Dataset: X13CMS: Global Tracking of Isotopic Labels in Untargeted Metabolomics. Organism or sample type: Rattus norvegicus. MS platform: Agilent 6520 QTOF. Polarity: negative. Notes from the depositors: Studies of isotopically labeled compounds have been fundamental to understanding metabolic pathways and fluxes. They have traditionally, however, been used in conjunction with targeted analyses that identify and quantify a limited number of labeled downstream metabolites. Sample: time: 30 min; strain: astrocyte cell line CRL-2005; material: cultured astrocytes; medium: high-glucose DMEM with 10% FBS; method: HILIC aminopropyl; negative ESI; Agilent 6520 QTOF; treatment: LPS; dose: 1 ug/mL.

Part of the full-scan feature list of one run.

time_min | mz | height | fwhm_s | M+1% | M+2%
11.49 | 345.128 | 9.3e3 | 101 | - | -
11.49 | 339.129 | 7.1e3 | 25 | - | -
11.49 | 975.407 | 2.8e3 | 53 | 61 | -
11.51 | 561.222 | 4.8e3 | 48 | - | -
11.51 | 361.114 | 4.4e3 | 99 | - | -
11.51 | 368.158 | 4.0e3 | 69 | - | -
11.51 | 586.221 | 3.8e3 | 55 | - | -
11.51 | 953.424 | 3.4e3 | 48 | - | -
11.51 | 236.085 | 3.0e3 | 13 | - | -
11.51 | 289.098 | 2.4e3 | 20 | - | -
11.52 | 727.354 | 9.3e3 | 63 | 41 | -
11.52 | 300.083 | 3.0e3 | 18 | - | -
11.54 | 515.186 | 7.5e3 | 49 | - | -
11.54 | 321.117 | 5.5e3 | 23 | - | -
11.54 | 217.055 | 4.2e3 | 40 | - | -
11.54 | 416.154 | 2.6e3 | 56 | - | -
11.55 | 266.100 | 3.6e3 | 36 | - | -
11.57 | 442.164 | 8.7e3 | 83 | - | -
11.57 | 142.066 | 2.7e3 | 52 | - | -
11.60 | 749.336 | 6.6e3 | 96 | - | -
11.60 | 321.113 | 5.5e3 | 28 | - | -
11.60 | 340.117 | 3.0e3 | 22 | - | -
11.61 | 288.083 | 5.4e3 | 31 | - | -
11.61 | 619.272 | 3.3e3 | 114 | - | -
11.61 | 157.116 | 3.2e3 | 13 | - | -
11.63 | 487.192 | 1.0e4 | 108 | - | -
11.63 | 159.087 | 3.4e3 | 56 | - | -
11.66 | 346.131 | 4.7e3 | 48 | - | -
11.69 | 286.100 | 3.7e3 | 222 | - | -
11.69 | 244.099 | 3.5e3 | 25 | - | -
11.71 | 284.107 | 5.1e3 | 22 | - | -
11.71 | 640.249 | 4.0e3 | 113 | - | -
11.74 | 618.267 | 9.1e3 | 91 | - | -
11.74 | 387.201 | 3.9e3 | 61 | - | -
11.74 | 319.081 | 3.0e3 | 28 | - | -
11.74 | 750.339 | 2.8e3 | 87 | - | -
11.74 | 274.070 | 2.4e3 | 6 | - | -
11.77 | 121.029 | 1.1e4 | 41 | - | -
11.77 | 519.176 | 2.4e3 | 77 | - | -
11.82 | 323.120 | 2.9e3 | 9 | - | -
11.82 | 351.210 | 2.5e3 | 68 | - | -
11.82 | 274.065 | 2.4e3 | 22 | - | -
11.83 | 488.193 | 3.2e3 | 88 | - | -
11.85 | 346.135 | 4.6e3 | 29 | - | -
11.86 | 880.404 | 2.7e3 | 84 | - | -
11.90 | 168.018 | 4.9e3 | 37 | - | -
11.91 | 201.122 | 9.8e3 | 60 | - | -
11.91 | 341.112 | 2.8e3 | 23 | - | -
11.94 | 771.317 | 3.2e3 | 109 | - | -
11.94 | 312.135 | 2.9e3 | 44 | - | -
11.96 | 236.076 | 2.4e3 | 40 | - | -
11.97 | 244.102 | 3.5e3 | 15 | - | -
11.97 | 260.060 | 2.7e3 | 16 | - | -
11.97 | 515.195 | 2.4e3 | 14 | - | -
11.99 | 79.957 | 2.8e3 | 53 | - | -
11.99 | 288.089 | 2.4e3 | 9 | - | -
12.02 | 208.070 | 4.3e3 | 195 | - | -
12.02 | 405.132 | 2.4e3 | 49 | - | -
12.04 | 352.147 | 3.7e3 | 16 | - | -
12.04 | 227.199 | 3.5e3 | 288 | - | -
12.07 | 214.063 | 4.0e3 | 52 | - | -
12.08 | 318.133 | 4.1e3 | 42 | - | -
12.08 | 338.136 | 2.9e3 | 51 | - | -
12.10 | 244.101 | 3.5e3 | 34 | - | -
12.10 | 125.023 | 3.3e3 | 27 | - | -
12.10 | 376.139 | 3.0e3 | 12 | - | -
12.11 | 454.146 | 3.0e3 | 62 | - | -
12.16 | 246.078 | 2.6e3 | 22 | - | -
12.18 | 91.034 | 2.5e3 | 18 | - | -
12.19 | 99.008 | 5.5e3 | 85 | - | -
12.19 | 144.991 | 2.3e3 | 23 | - | -
12.24 | 95.980 | 2.7e3 | 146 | - | -
12.27 | 243.174 | 3.9e3 | 53 | - | -
12.29 | 269.123 | 8.4e3 | 127 | - | -
12.29 | 152.041 | 6.6e3 | 47 | - | -
12.29 | 352.157 | 3.4e3 | 47 | - | -
12.30 | 219.075 | 4.1e3 | 67 | - | -
12.30 | 243.177 | 3.7e3 | 10 | - | -
12.32 | 226.064 | 3.3e3 | 21 | - | -
12.35 | 318.134 | 4.5e3 | 20 | - | -
12.37 | 279.106 | 2.7e3 | 33 | - | -
12.38 | 279.110 | 2.4e3 | 14 | - | -
12.40 | 343.141 | 4.6e3 | 49 | - | -
12.40 | 220.065 | 2.5e3 | 47 | - | -
12.41 | 258.981 | 7.9e3 | 60 | - | -
12.41 | 376.143 | 3.1e3 | 57 | - | -
12.43 | 172.957 | 4.6e3 | 178 | - | -
12.43 | 196.028 | 2.5e3 | 34 | - | -
12.46 | 158.072 | 5.7e3 | 8 | - | -
12.46 | 281.246 | 5.6e3 | 338 | - | -
12.47 | 338.127 | 2.6e3 | 34 | - | -
12.47 | 91.035 | 2.3e3 | 11 | - | -
12.47 | 253.215 | 2.3e3 | 198 | - | -
12.49 | 282.109 | 2.4e3 | 20 | - | -
12.51 | 271.085 | 7.7e3 | 328 | - | -
12.51 | 227.076 | 3.5e3 | 56 | - | -
12.52 | 214.067 | 5.3e3 | 61 | - | -
12.52 | 226.057 | 3.0e3 | 87 | - | -
12.52 | 589.213 | 2.8e3 | 53 | - | -
12.54 | 284.265 | 1.1e4 | 359 | - | -
12.54 | 76.970 | 9.6e3 | 209 | - | -
12.54 | 260.982 | 8.1e3 | 67 | - | -
12.57 | 415.162 | 2.4e3 | 29 | - | -
12.58 | 190.052 | 3.9e3 | 46 | - | -
12.58 | 157.118 | 3.1e3 | 50 | - | -
12.60 | 156.999 | 4.1e3 | 141 | - | -
12.60 | 156.063 | 3.1e3 | 45 | - | -
12.60 | 244.032 | 2.8e3 | 27 | - | -
12.60 | 265.116 | 2.5e3 | 37 | - | -
12.62 | 305.092 | 2.4e3 | 27 | - | -
12.63 | 244.105 | 2.8e3 | 32 | - | -
12.65 | 436.162 | 1.1e4 | 58 | 24 | -
12.65 | 132.066 | 5.8e3 | 153 | - | -
12.65 | 87.043 | 3.3e3 | 80 | - | -
12.65 | 353.142 | 3.1e3 | 160 | - | -
12.65 | 829.366 | 3.0e3 | 40 | - | -
12.66 | 545.247 | 9.2e3 | 58 | - | -
12.66 | 698.297 | 5.1e3 | 51 | - | -
12.66 | 567.230 | 4.7e3 | 52 | - | -
12.66 | 312.131 | 3.9e3 | 61 | - | -
12.66 | 318.130 | 3.9e3 | 22 | - | -
12.66 | 157.121 | 2.5e3 | 66 | - | -
12.68 | 676.316 | 8.4e3 | 52 | - | -
12.68 | 414.177 | 3.5e3 | 69 | - | -
12.68 | 241.215 | 2.5e3 | 256 | - | -
12.68 | 194.059 | 2.3e3 | 71 | - | -
12.69 | 484.216 | 4.1e3 | 62 | - | -
12.69 | 343.138 | 3.1e3 | 10 | - | -
12.69 | 393.197 | 2.7e3 | 44 | - | -
12.69 | 374.129 | 2.3e3 | 23 | - | -
12.71 | 546.249 | 2.5e3 | 57 | - | -
12.72 | 227.078 | 3.0e3 | 21 | - | -
12.74 | 311.128 | 1.1e4 | 111 | - | -
12.74 | 102.055 | 1.0e4 | 126 | - | -
12.74 | 364.135 | 6.8e3 | 21 | - | -
12.74 | 785.402 | 5.2e3 | 50 | - | -
12.74 | 523.265 | 4.2e3 | 65 | - | -
12.74 | 807.384 | 3.5e3 | 45 | - | -
12.74 | 91.031 | 2.4e3 | 21 | - | -
12.76 | 654.334 | 6.8e3 | 63 | 35 | -
12.76 | 677.318 | 2.9e3 | 50 | - | -
12.76 | 187.082 | 2.4e3 | 23 | - | -
12.77 | 513.201 | 8.8e3 | 114 | - | -
12.77 | 225.065 | 6.6e3 | 204 | - | -
12.77 | 87.010 | 5.4e3 | 118 | - | -
12.77 | 472.173 | 4.6e3 | 111 | - | -
12.77 | 323.108 | 3.0e3 | 54 | - | -
12.77 | 158.068 | 2.7e3 | 9 | - | -
12.79 | 332.107 | 9.1e3 | 66 | - | -
12.79 | 284.114 | 8.2e3 | 77 | - | -
12.79 | 358.114 | 5.8e3 | 26 | - | -
12.79 | 348.144 | 3.6e3 | 35 | - | -
12.79 | 201.038 | 3.3e3 | 63 | - | -
12.82 | 231.132 | 4.2e3 | 43 | - | -
12.82 | 309.114 | 3.8e3 | 122 | - | -
12.82 | 144.992 | 2.4e3 | 159 | - | -
12.83 | 435.291 | 2.8e3 | 87 | - | -
12.83 | 390.146 | 2.4e3 | 8 | - | -
12.85 | 514.277 | 6.7e3 | 36 | 34 | -
12.85 | 282.114 | 3.4e3 | 46 | - | -
12.85 | 442.155 | 2.7e3 | 84 | - | -
12.88 | 160.007 | 8.5e3 | 71 | - | -
12.88 | 257.237 | 2.5e3 | 208 | - | -
12.88 | 388.143 | 2.5e3 | 10 | - | -
12.93 | 241.082 | 1.1e4 | 139 | - | -
12.93 | 581.224 | 3.6e3 | 22 | 34 | 53
12.93 | 352.161 | 2.5e3 | 29 | - | -
12.93 | 319.089 | 2.3e3 | 46 | - | -
12.94 | 299.093 | 7.2e3 | 4 | - | -
12.94 | 331.102 | 2.3e3 | 20 | - | -
12.96 | 712.292 | 2.4e3 | 21 | - | -
12.97 | 450.156 | 4.6e3 | 26 | - | -
12.99 | 382.133 | 2.5e3 | 46 | - | -
13.02 | 44.999 | 3.6e3 | 221 | - | -
13.04 | 190.017 | 6.3e3 | 61 | - | -
13.07 | 248.062 | 3.7e3 | 7 | - | -
13.07 | 237.013 | 2.8e3 | 35 | - | -
13.08 | 115.047 | 4.1e3 | 9 | - | -
13.08 | 68.996 | 3.8e3 | 190 | - | -
13.08 | 188.087 | 3.3e3 | 16 | - | -
13.10 | 188.089 | 3.5e3 | 31 | - | -
13.15 | 619.272 | 2.6e3 | 19 | - | -
13.24 | 219.047 | 2.5e3 | 8 | - | -
13.30 | 263.059 | 2.8e3 | 13 | - | -
13.30 | 382.127 | 2.7e3 | 101 | - | -
13.32 | 300.129 | 2.6e3 | 28 | - | -
13.35 | 388.133 | 5.9e3 | 110 | - | -
13.35 | 222.049 | 3.5e3 | 38 | - | -
13.41 | 359.107 | 4.8e3 | 8 | - | -
13.43 | 544.091 | 4.9e3 | 69 | - | -
13.44 | 371.050 | 2.8e3 | 58 | - | -
13.44 | 810.223 | 2.3e3 | 61 | - | -
13.46 | 219.043 | 3.7e3 | 12 | - | -
13.49 | 295.120 | 2.4e3 | 41 | - | -
13.52 | 235.074 | 2.4e3 | 21 | - | -
13.54 | 158.079 | 2.4e3 | 89 | - | -
13.57 | 1274.541 | 2.3e3 | 39 | - | -
13.58 | 806.227 | 5.5e3 | 62 | 33 | 102
13.58 | 751.426 | 2.6e3 | 59 | - | -
13.60 | 488.132 | 6.5e3 | 62 | - | -
13.60 | 334.134 | 3.1e3 | 18 | - | -
13.62 | 219.037 | 3.5e3 | 14 | - | -
13.62 | 1143.472 | 3.1e3 | 47 | - | -
13.62 | 359.057 | 2.6e3 | 9 | - | -
13.62 | 273.126 | 2.5e3 | 15 | - | -
13.62 | 219.072 | 2.4e3 | 18 | - | -
13.63 | 144.065 | 3.7e3 | 72 | - | -
13.63 | 1085.514 | 3.0e3 | 37 | 45 | -
13.65 | 486.132 | 9.5e3 | 60 | - | -
13.65 | 599.314 | 6.5e3 | 50 | 36 | -
13.65 | 1272.544 | 2.6e3 | 39 | - | -
13.66 | 1214.584 | 2.3e3 | 32 | 63 | -
13.68 | 428.174 | 6.0e3 | 53 | - | -
13.71 | 1083.516 | 5.6e3 | 33 | 50 | -
13.71 | 821.380 | 3.8e3 | 47 | - | -
13.71 | 882.336 | 3.8e3 | 54 | 69 | 31
13.72 | 693.310 | 3.7e3 | 46 | - | -
13.72 | 300.119 | 3.1e3 | 19 | - | -
13.72 | 356.068 | 2.9e3 | 64 | - | -
13.74 | 561.240 | 7.4e3 | 55 | - | -
13.74 | 298.110 | 6.7e3 | 61 | - | -
13.74 | 748.269 | 3.3e3 | 58 | 34 | 67
13.74 | 677.157 | 2.8e3 | 66 | - | -
13.74 | 279.090 | 2.6e3 | 27 | - | -
13.76 | 881.336 | 1.1e4 | 53 | - | -
13.76 | 619.201 | 9.2e3 | 57 | - | -
13.76 | 281.085 | 4.0e3 | 72 | - | -
13.76 | 618.204 | 3.3e3 | 59 | - | -
13.76 | 430.171 | 2.6e3 | 55 | - | -
13.77 | 604.323 | 3.6e3 | 22 | - | -
13.79 | 1141.474 | 3.6e3 | 48 | - | -
13.80 | 675.160 | 2.7e3 | 66 | - | -
13.83 | 223.996 | 6.5e3 | 68 | - | -
13.83 | 484.268 | 2.5e3 | 7 | - | -
13.85 | 260.981 | 5.9e3 | 84 | - | -
13.85 | 225.993 | 4.3e3 | 69 | - | -
13.87 | 283.104 | 4.5e3 | 8 | - | -
13.88 | 419.112 | 3.9e3 | 91 | - | -
13.91 | 169.038 | 2.7e3 | 61 | - | -
13.94 | 420.109 | 8.0e3 | 87 | - | -
13.99 | 377.082 | 9.9e3 | 98 | - | -
14.01 | 379.080 | 4.1e3 | 99 | - | -
14.02 | 546.088 | 4.7e3 | 69 | - | -
14.02 | 112.050 | 4.1e3 | 154 | - | -
14.02 | 283.094 | 3.3e3 | 12 | - | -
14.05 | 571.283 | 5.9e3 | 17 | - | -
14.07 | 415.019 | 3.9e3 | 71 | - | -
14.12 | 413.023 | 4.2e3 | 69 | - | -
14.13 | 281.954 | 3.6e3 | 43 | - | -
14.15 | 272.088 | 3.5e3 | 30 | - | -
14.15 | 411.239 | 2.4e3 | 28 | - | -
14.18 | 283.951 | 3.4e3 | 68 | - | -
14.18 | 303.049 | 2.3e3 | 27 | - | -
14.19 | 267.072 | 5.4e3 | 33 | - | -
14.21 | 569.266 | 3.2e3 | 31 | 39 | -
14.22 | 115.057 | 8.0e3 | 94 | - | -
14.22 | 341.049 | 2.7e3 | 28 | - | -
14.22 | 365.068 | 2.6e3 | 29 | - | -
14.24 | 110.898 | 2.8e3 | 49 | - | -
14.26 | 836.535 | 4.9e3 | 16 | 47 | -
14.26 | 834.519 | 4.6e3 | 17 | 48 | -
14.29 | 283.091 | 3.2e3 | 24 | - | -
14.29 | 838.549 | 2.4e3 | 17 | 48 | -
14.30 | 150.885 | 4.1e3 | 38 | - | -
14.30 | 108.901 | 3.2e3 | 54 | - | -
14.34 | 810.520 | 4.0e3 | 17 | 53 | -
14.34 | 812.536 | 3.7e3 | 16 | 48 | -
14.37 | 152.882 | 4.3e3 | 38 | - | -
14.38 | 154.020 | 3.7e3 | 40 | - | -
14.41 | 788.536 | 8.2e3 | 15 | 51 | -
14.41 | 372.142 | 2.4e3 | 25 | - | -
14.43 | 786.520 | 7.0e3 | 15 | 50 | -
14.43 | 207.008 | 5.6e3 | 41 | 18 | -
14.43 | 134.894 | 4.2e3 | 93 | - | -
14.44 | 279.085 | 3.0e3 | 16 | - | -
14.46 | 760.505 | 1.0e4 | 14 | 50 | 16
14.46 | 73.030 | 9.9e3 | 22 | - | -
14.46 | 52.981 | 3.5e3 | 72 | - | -
14.49 | 330.078 | 2.9e3 | 49 | - | -
14.51 | 386.143 | 2.7e3 | 22 | - | -
14.51 | 229.127 | 2.4e3 | 38 | - | -
14.52 | 241.067 | 3.2e3 | 7 | - | -
14.52 | 255.078 | 3.0e3 | 22 | - | -
14.54 | 208.933 | 3.5e3 | 40 | - | -
14.54 | 309.109 | 3.3e3 | 49 | - | -
14.54 | 222.130 | 2.4e3 | 17 | - | -
14.55 | 152.022 | 1.1e4 | 38 | - | -
14.55 | 262.058 | 3.6e3 | 41 | - | -
14.55 | 732.474 | 2.9e3 | 14 | 53 | -
14.55 | 157.010 | 2.5e3 | 19 | - | -
14.57 | 198.086 | 2.9e3 | 22 | - | -
14.59 | 132.953 | 4.7e3 | 40 | - | -
14.59 | 346.086 | 3.2e3 | 13 | - | -
14.60 | 176.041 | 1.1e4 | 30 | - | -
14.62 | 420.114 | 4.3e3 | 11 | - | -
14.62 | 229.124 | 2.6e3 | 11 | - | -
14.63 | 98.966 | 7.1e3 | 82 | - | -
14.63 | 241.063 | 3.1e3 | 8 | - | -
14.65 | 505.102 | 5.8e3 | 7 | - | -
14.65 | 222.051 | 5.8e3 | 81 | - | -
14.65 | 265.079 | 4.8e3 | 13 | - | -
14.65 | 310.092 | 4.7e3 | 15 | - | -
14.65 | 286.975 | 4.7e3 | 8 | - | -
14.65 | 527.090 | 3.7e3 | 9 | - | -
14.65 | 296.046 | 3.6e3 | 16 | - | -
14.65 | 319.238 | 3.5e3 | 33 | 23 | -
14.65 | 624.115 | 3.3e3 | 6 | - | -
14.65 | 507.144 | 3.2e3 | 14 | - | -
14.65 | 366.075 | 2.8e3 | 8 | - | -
14.66 | 499.049 | 9.6e3 | 6 | 15 | 23
14.66 | 478.160 | 7.9e3 | 11 | - | -
14.66 | 228.042 | 5.2e3 | 41 | - | -
14.66 | 385.083 | 4.8e3 | 8 | - | -
14.66 | 652.096 | 3.6e3 | 7 | - | -
14.66 | 353.134 | 3.5e3 | 7 | - | -
14.66 | 72.943 | 3.0e3 | 15 | - | -
14.66 | 477.170 | 3.0e3 | 12 | - | -
14.66 | 253.057 | 2.7e3 | 9 | - | -
14.66 | 466.121 | 2.5e3 | 13 | - | -
14.66 | 336.079 | 2.4e3 | 15 | - | -
14.68 | 130.957 | 1.2e4 | 40 | - | -
14.68 | 521.029 | 1.1e4 | 5 | 20 | 25
14.68 | 396.016 | 5.9e3 | 6 | - | -
14.68 | 288.065 | 5.1e3 | 38 | - | -
14.68 | 304.063 | 5.0e3 | 31 | - | -
14.68 | 291.206 | 4.2e3 | 38 | - | -
14.68 | 312.092 | 3.9e3 | 22 | - | -
14.68 | 150.033 | 3.3e3 | 23 | - | -
14.68 | 331.103 | 2.8e3 | 36 | - | -
14.69 | 543.011 | 1.1e4 | 5 | - | -
14.69 | 564.992 | 1.0e4 | 4 | - | -
14.69 | 189.033 | 9.4e3 | 7 | - | -
14.69 | 248.043 | 7.6e3 | 48 | - | -
14.69 | 447.188 | 4.9e3 | 8 | 29 | -
14.69 | 227.102 | 4.1e3 | 4 | - | -
14.69 | 279.084 | 3.5e3 | 35 | - | -
14.69 | 167.988 | 3.4e3 | 12 | - | -
14.69 | 690.005 | 3.4e3 | 3 | - | -
14.69 | 274.052 | 3.2e3 | 48 | - | -
14.69 | 419.995 | 3.0e3 | 5 | - | -
14.69 | 545.005 | 2.6e3 | 4 | - | -
14.69 | 81.955 | 2.5e3 | 11 | - | -
14.71 | 388.915 | 1.1e4 | 4 | - | -
14.71 | 533.914 | 7.5e3 | 4 | - | -
14.71 | 535.912 | 5.9e3 | 4 | - | -
14.71 | 372.152 | 4.0e3 | 4 | - | -
14.71 | 624.949 | 3.6e3 | 5 | - | -
14.71 | 243.917 | 3.3e3 | 4 | - | -
14.73 | 415.795 | 1.1e4 | 4 | - | -
14.73 | 210.841 | 1.0e4 | 4 | - | -
14.73 | 446.874 | 1.0e4 | 3 | - | -
14.73 | 444.877 | 8.9e3 | 4 | - | -
14.73 | 359.833 | 8.7e3 | 4 | - | -
14.73 | 208.843 | 8.2e3 | 4 | - | -
14.73 | 504.832 | 7.1e3 | 4 | - | -
14.73 | 301.875 | 6.6e3 | 4 | - | -
14.73 | 413.798 | 6.1e3 | 4 | - | -
14.73 | 502.836 | 5.3e3 | 4 | - | -
14.73 | 154.879 | 4.9e3 | 4 | - | -
14.73 | 272.114 | 4.2e3 | 6 | - | -
14.73 | 287.138 | 3.9e3 | 5 | - | -
14.73 | 368.967 | 3.8e3 | 4 | - | -
14.73 | 280.131 | 3.5e3 | 4 | - | -
14.74 | 274.123 | 7.2e3 | 8 | - | -
14.76 | 172.014 | 8.0e3 | 7 | - | -
14.76 | 188.022 | 3.8e3 | 6 | - | -
14.76 | 263.968 | 3.8e3 | 4 | - | -
14.77 | 116.069 | 1.2e4 | 13 | - | -
14.77 | 104.954 | 9.4e3 | 6 | - | -
14.77 | 191.993 | 8.8e3 | 5 | - | -
14.77 | 225.061 | 8.7e3 | 3 | - | -
14.77 | 271.083 | 8.0e3 | 17 | - | -
14.77 | 167.064 | 7.0e3 | 37 | - | -
14.77 | 316.888 | 5.9e3 | 5 | - | -
14.77 | 123.048 | 5.7e3 | 24 | - | -
14.77 | 314.890 | 4.9e3 | 5 | - | -
14.77 | 324.919 | 4.2e3 | 4 | - | -
14.77 | 398.892 | 4.0e3 | 5 | - | -
14.77 | 396.895 | 3.6e3 | 5 | - | -
14.77 | 145.998 | 3.3e3 | 7 | - | -
14.77 | 174.930 | 2.8e3 | 5 | - | -
14.79 | 256.932 | 1.0e4 | 8 | - | -
14.79 | 266.962 | 1.0e4 | 6 | - | -
14.79 | 258.930 | 6.0e3 | 8 | - | -
14.79 | 358.992 | 5.3e3 | 4 | - | -
14.79 | 427.973 | 5.0e3 | 8 | - | -
14.79 | 214.015 | 4.3e3 | 8 | - | -
14.79 | 406.922 | 3.9e3 | 5 | - | -
14.79 | 276.991 | 3.8e3 | 4 | - | -
14.79 | 560.898 | 3.5e3 | 7 | - | -
14.79 | 211.063 | 3.3e3 | 15 | - | -
14.79 | 268.960 | 3.3e3 | 5 | - | -
14.79 | 478.896 | 3.2e3 | 4 | - | -
14.79 | 194.988 | 3.2e3 | 182 | - | -
14.79 | 314.125 | 3.2e3 | 5 | - | -
14.79 | 353.143 | 3.1e3 | 11 | - | -
14.79 | 208.007 | 2.9e3 | 8 | - | -
14.79 | 171.031 | 2.8e3 | 8 | - | -
14.79 | 320.971 | 2.7e3 | 5 | - | -
14.79 | 520.000 | 2.6e3 | 4 | - | -
